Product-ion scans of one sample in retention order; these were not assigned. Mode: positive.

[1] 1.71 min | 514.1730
vs (above 50% of base peak) | 241.0627
s (15-50%) | 200.0366 240.0557 259.0740
m (4-15%) | 242.0662 285.0537
w (below 4%) | 182.0244 186.0085 187.0116 260.0760 286.0572 303.0651 386.1295 428.1672

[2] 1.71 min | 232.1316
vs (above 50% of base peak) | 84.0811 85.0845
s (15-50%) | 126.0921 127.0955
w (below 4%) | 129.1030 130.0872 130.1065 131.0905 190.1282

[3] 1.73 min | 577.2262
vs (above 50% of base peak) | 134.0963
m (4-15%) | 79.9002 226.9727 249.1225 310.7897 317.1047 329.1083 344.1864 416.1405 508.0703 577.2245

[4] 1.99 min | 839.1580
vs (above 50% of base peak) | 136.0612 428.0362
s (15-50%) | 232.0826 250.0931 348.0700 524.0566
m (4-15%) | 97.0279 298.0966 542.0669
w (below 4%) | 394.1172 444.0903 492.0910 590.0706 839.1509

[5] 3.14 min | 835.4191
vs (above 50% of base peak) | 577.3394
s (15-50%) | 187.1090 363.2402 391.2376 480.2858
m (4-15%) | 126.0558 153.8020 162.8336 195.1144 250.2606 294.1819 603.0789 649.3218 721.8427

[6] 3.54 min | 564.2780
vs (above 50% of base peak) | 259.1554 287.1508
s (15-50%) | 564.2777
m (4-15%) | 191.0922 445.2195
w (below 4%) | 417.2232 491.1804

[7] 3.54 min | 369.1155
vs (above 50% of base peak) | 238.0844 239.0873
s (15-50%) | 193.0813 284.0909 285.0936
m (4-15%) | 70.0652 166.1407 192.0777 239.1112 282.7573 323.1822
w (below 4%) | 118.8748

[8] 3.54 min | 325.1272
vs (above 50% of base peak) | 325.1275
s (15-50%) | 70.0648 197.1268
m (4-15%) | 86.0965 211.8325 234.1965 280.1070

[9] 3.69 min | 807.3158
vs (above 50% of base peak) | 217.1339 360.1559 564.2314
s (15-50%) | 244.0934 245.1286 475.1827
m (4-15%) | 116.8813 120.0423 120.0812 226.0831 227.0656 301.0507 531.7295 641.1025

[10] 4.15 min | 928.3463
vs (above 50% of base peak) | 247.0914 502.1234 726.2242
m (4-15%) | 501.1158 524.1044
w (below 4%) | 245.0750 374.0408 401.0627 458.0998 459.1047 471.1955 474.1292 554.2909 704.2358

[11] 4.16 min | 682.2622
vs (above 50% of base peak) | 480.1457
s (15-50%) | 296.0351 352.0602
m (4-15%) | 211.1434 297.0413 332.9999 436.1201 480.2126 513.2599

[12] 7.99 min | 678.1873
vs (above 50% of base peak) | 299.2587
s (15-50%) | 305.8994 306.9075 323.9099 324.9176 361.9254 379.9364
m (4-15%) | 95.0858 125.9659 152.9046 267.8835 268.8908 329.6979 586.1384

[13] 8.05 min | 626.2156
vs (above 50% of base peak) | 300.2616
s (15-50%) | 155.0101 299.2585
m (4-15%) | 98.9837 267.9427 293.9587
w (below 4%) | 95.0852 156.0133 173.0212 225.9311 229.0461 243.9426 291.0005 313.2740

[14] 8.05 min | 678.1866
vs (above 50% of base peak) | 299.2590 305.8995
s (15-50%) | 306.9076 323.9096 324.9181 361.9251 379.9357 586.1408
m (4-15%) | 268.8908 285.8951 289.9038 319.9169 327.9109 530.1146

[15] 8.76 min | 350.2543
vs (above 50% of base peak) | 105.0728 115.0937 133.1043 143.0887 171.1202
s (15-50%) | 87.0623 91.0209 109.0313 135.0836
m (4-15%) | 107.0522 117.0734 259.1492

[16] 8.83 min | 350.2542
vs (above 50% of base peak) | 115.0937 133.1043 143.0887 171.1200
s (15-50%) | 87.0623 91.0207 105.0729 109.0314
m (4-15%) | 107.0520 117.0731 135.0836 156.1198 264.9995 277.3444

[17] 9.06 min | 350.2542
vs (above 50% of base peak) | 133.1051 171.1212
s (15-50%) | 105.0735 109.0322 115.0946 135.0844 143.0896
m (4-15%) | 75.0263 91.0213 107.0528 121.0683 156.1212
w (below 4%) | 87.0630 218.1580

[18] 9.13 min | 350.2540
vs (above 50% of base peak) | 115.0936 133.1042 143.0886 171.1201
s (15-50%) | 87.0622 105.0728 109.0314 135.0835
m (4-15%) | 91.0207 107.0519 117.0726 156.1205 218.1580
w (below 4%) | 75.0260

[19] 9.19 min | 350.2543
vs (above 50% of base peak) | 115.0937 133.1042 143.0887 171.1201
s (15-50%) | 87.0622 91.0207 105.0727 135.0835
m (4-15%) | 107.0522 109.0312 117.0725 156.1208 218.1567 350.2554

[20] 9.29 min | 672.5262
vs (above 50% of base peak) | 89.0601 133.0866
s (15-50%) | 459.2831
m (4-15%) | 177.1133

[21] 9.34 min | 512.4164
vs (above 50% of base peak) | 89.0601 133.0867
s (15-50%) | 327.2041
m (4-15%) | 171.2149 177.1125 239.1508 283.1771

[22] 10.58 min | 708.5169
vs (above 50% of base peak) | 567.5087
m (4-15%) | 81.0708 83.0865 95.0867 97.1025 109.1025 313.2799 327.2947 439.2105 495.2744 551.3389 607.3998 663.4617 708.5126

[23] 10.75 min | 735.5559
vs (above 50% of base peak) | 89.0614 133.0887
s (15-50%) | 90.0648 134.0921
m (4-15%) | 87.0457 89.0545 91.0660 135.0937 177.1160 178.1193 549.3524 550.3544
w (below 4%) | 88.0490 90.0578

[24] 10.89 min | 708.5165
vs (above 50% of base peak) | 567.5087
s (15-50%) | 495.2743
m (4-15%) | 81.0708 83.0865 95.0867 97.1025 109.1027 313.2789 327.2950 439.2117 551.3383 607.4014 663.4651 708.5081

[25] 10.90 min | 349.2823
vs (above 50% of base peak) | 349.2830
s (15-50%) | 89.0595
m (4-15%) | 73.0283 133.0860

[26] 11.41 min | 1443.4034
vs (above 50% of base peak) | 285.0096 299.0618 355.0693 356.0697 359.0277
s (15-50%) | 149.0444 281.0509 300.0630 341.0182 357.0668 360.0293 361.0249 429.0882 430.0892

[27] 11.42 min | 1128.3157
vs (above 50% of base peak) | 299.0627 355.0704 359.0291
s (15-50%) | 149.0449 167.0555 221.0851 225.0435 239.0954 281.0518 285.0105 341.0181 415.0378 429.0900
m (4-15%) | 227.0231

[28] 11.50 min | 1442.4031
vs (above 50% of base peak) | 355.0694 359.0280
s (15-50%) | 149.0447 225.0430 268.9783 281.0512 285.0099 299.0620 341.0178 371.1006 429.0886
m (4-15%) | 221.0847 415.0379 445.1199

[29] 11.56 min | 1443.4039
vs (above 50% of base peak) | 285.0099 299.0621 355.0699 359.0284
s (15-50%) | 149.0442 225.0427 268.9781 281.0513 341.0181 356.0706 357.0679 360.0287 371.1011 429.0890

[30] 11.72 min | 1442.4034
vs (above 50% of base peak) | 355.0693 359.0279
s (15-50%) | 149.0447 268.9784 281.0513 285.0099 299.0618 341.0179 371.1003 429.0879
m (4-15%) | 221.0845 225.0430 239.0944 445.1192

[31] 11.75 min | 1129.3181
vs (above 50% of base peak) | 221.0846 299.0625 355.0703 359.0289
s (15-50%) | 149.0449 225.0432 239.0957 281.0527 300.0630 341.0185 356.0713 360.0297 429.0900 430.0887

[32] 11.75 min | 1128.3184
vs (above 50% of base peak) | 221.0853 299.0633 355.0706 359.0293 429.0909
s (15-50%) | 149.0450 167.0558 225.0442 239.0960 281.0523 285.0107 341.0198 344.9779 415.0377

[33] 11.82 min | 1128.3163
vs (above 50% of base peak) | 221.0848 299.0626 355.0705 359.0291 429.0897
s (15-50%) | 149.0448 167.0555 225.0435 239.0954 281.0523 285.0109 341.0197 344.9755 415.0386

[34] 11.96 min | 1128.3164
vs (above 50% of base peak) | 149.0450 221.0848 239.0955 299.0630 355.0704 359.0290
s (15-50%) | 225.0433 281.0527 285.0106 300.0638 356.0711 360.0295 429.0896 430.0903

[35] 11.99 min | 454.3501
vs (above 50% of base peak) | 89.0600 133.0867
s (15-50%) | 239.1509 283.1772
m (4-15%) | 71.0856 90.0633 114.9646 134.0902 135.0909 177.1124 195.1230 240.1541 241.1545 454.3531

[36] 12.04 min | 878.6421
vs (above 50% of base peak) | 133.0868
s (15-50%) | 177.1135 679.4175
m (4-15%) | 124.9832 131.0712 135.9843 353.2205 517.5135

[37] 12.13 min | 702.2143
vs (above 50% of base peak) | 89.0609 133.0881 355.0765
s (15-50%) | 177.1153 223.0678 285.0152 299.0677 359.0350 371.1079 429.0972 503.3159
m (4-15%) | 87.0453 91.0587 167.0583

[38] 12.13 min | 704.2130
vs (above 50% of base peak) | 89.0608 133.0880 355.0760 357.0745
s (15-50%) | 91.0586 223.0677 285.0152 299.0681 301.0653 356.0769 359.0348 361.0330 373.1050 431.0947

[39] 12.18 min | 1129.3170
vs (above 50% of base peak) | 149.0459 221.0864 239.0973 299.0647 355.0724 359.0315
s (15-50%) | 225.0450 281.0536 285.0122 300.0658 341.0204 356.0735 429.0933 430.0931

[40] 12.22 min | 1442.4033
vs (above 50% of base peak) | 355.0698 359.0284
s (15-50%) | 149.0447 225.0431 268.9784 281.0518 285.0101 299.0621 341.0177 371.1008 429.0887
m (4-15%) | 221.0846 415.0360 445.1206

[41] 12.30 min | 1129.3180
vs (above 50% of base peak) | 149.0449 221.0847 239.0954 299.0626 355.0700 359.0291 429.0898
s (15-50%) | 225.0435 281.0520 285.0107 356.0710 357.0683 360.0293 431.0887

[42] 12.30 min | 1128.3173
vs (above 50% of base peak) | 221.0843 299.0616 355.0694 359.0276 429.0887
s (15-50%) | 149.0443 225.0427 239.0947 281.0512 285.0097 341.0171 415.0374
m (4-15%) | 167.0554 418.9952

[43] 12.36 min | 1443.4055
vs (above 50% of base peak) | 355.0699 359.0285
s (15-50%) | 149.0447 225.0430 268.9785 281.0513 285.0102 299.0623 341.0184 356.0705 357.0676 360.0288 371.1013 429.0891

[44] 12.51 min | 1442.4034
vs (above 50% of base peak) | 355.0697 359.0283
s (15-50%) | 149.0445 268.9785 281.0515 285.0100 299.0621 341.0179 371.1011 429.0890
m (4-15%) | 221.0845 225.0430 324.9869 415.0366

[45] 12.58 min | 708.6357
vs (above 50% of base peak) | 89.0608 133.0879 495.2745 551.3390
s (15-50%) | 117.0927 327.2066 439.2114 607.4021 663.4646
m (4-15%) | 85.1019 87.0452 177.1155 195.1251 383.1474

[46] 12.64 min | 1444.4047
vs (above 50% of base peak) | 285.0095 355.0694 356.0702 359.0280
s (15-50%) | 149.0443 281.0514 299.0618 300.0623 357.0677 360.0283 361.0264 371.1003 429.0886 430.0892

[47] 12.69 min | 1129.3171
vs (above 50% of base peak) | 149.0450 221.0850 239.0956 299.0628 355.0707 359.0289
s (15-50%) | 225.0435 281.0526 285.0110 300.0636 341.0185 356.0714 429.0902 430.0916

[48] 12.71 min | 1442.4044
vs (above 50% of base peak) | 285.0098 355.0694 359.0279
s (15-50%) | 149.0445 268.9781 281.0512 299.0618 341.0178 371.1005 429.0881
m (4-15%) | 221.0842 223.0635 225.0430 239.0950

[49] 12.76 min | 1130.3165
vs (above 50% of base peak) | 149.0448 221.0849 225.0433 239.0954 299.0628 300.0634 355.0703 356.0714 359.0294
s (15-50%) | 281.0527 285.0109 357.0681 361.0273 429.0882

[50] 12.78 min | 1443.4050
vs (above 50% of base peak) | 299.0618 355.0697 359.0281
s (15-50%) | 149.0442 225.0426 268.9780 281.0511 285.0099 341.0180 356.0703 357.0676 360.0284 371.1009 429.0890

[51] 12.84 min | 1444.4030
vs (above 50% of base peak) | 285.0094 299.0615 355.0692 356.0700 359.0278
s (15-50%) | 149.0440 225.0423 281.0506 300.0620 341.0179 357.0671 360.0280 361.0261 429.0884

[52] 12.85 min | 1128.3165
vs (above 50% of base peak) | 221.0845 239.0951 299.0621 355.0699 359.0289 429.0892
s (15-50%) | 149.0446 167.0551 225.0433 281.0523 285.0104 341.0181 415.0376 418.9963

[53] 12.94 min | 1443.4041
vs (above 50% of base peak) | 285.0100 355.0698 359.0282
s (15-50%) | 149.0446 225.0428 268.9782 281.0515 299.0620 341.0180 356.0702 357.0677 360.0284 371.1006 429.0887

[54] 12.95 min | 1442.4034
vs (above 50% of base peak) | 355.0695 359.0280
s (15-50%) | 149.0448 268.9782 281.0514 285.0099 299.0621 341.0177 371.1005 429.0883
m (4-15%) | 221.0846 223.0638 225.0431 445.1194

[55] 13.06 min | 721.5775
vs (above 50% of base peak) | 397.2817
m (4-15%) | 347.2976
w (below 4%) | 85.9010 89.0601 133.0878 212.7504 299.0618 310.0159 329.3303 397.2195 419.1321 428.7326

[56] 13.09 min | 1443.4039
vs (above 50% of base peak) | 285.0100 355.0698 359.0283
s (15-50%) | 149.0448 225.0432 268.9783 281.0516 299.0621 341.0178 356.0704 360.0283 371.1007 429.0889
m (4-15%) | 430.0899

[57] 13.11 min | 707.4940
vs (above 50% of base peak) | 707.5037
s (15-50%) | 495.2745 496.2782 552.3422 608.4056 664.4694
m (4-15%) | 439.2118 440.2149 551.3388 607.4004
w (below 4%) | 383.1485 384.1498 496.1912 663.4631

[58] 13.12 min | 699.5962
vs (above 50% of base peak) | 105.0019
m (4-15%) | 83.0865 85.1022 89.0066 97.1024 111.1184 429.3109 699.5999
w (below 4%) | 89.0605 107.0178 123.0126 125.1344 357.2889 586.0480

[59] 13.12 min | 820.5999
vs (above 50% of base peak) | 89.0600 133.0866
s (15-50%) | 177.1133 635.3900
m (4-15%) | 158.0975 175.0976 495.2669 752.5233 820.6100
w (below 4%) | 119.9412 131.0706

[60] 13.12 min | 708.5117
vs (above 50% of base peak) | 495.2744 551.3387
s (15-50%) | 439.2112 607.4019 663.4653
m (4-15%) | 383.1476
w (below 4%) | 327.0840 439.1374 495.1487 495.1892 551.1859 551.2327 607.2867 708.5121

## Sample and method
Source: Amycolatopsis japonicum
MS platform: Orbitrap ID-X
Preparation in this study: Agar plate cultures sampled spatially; non-targeted LC-MS/MS on Orbitrap ID-X.
Setting: agar plate
Title: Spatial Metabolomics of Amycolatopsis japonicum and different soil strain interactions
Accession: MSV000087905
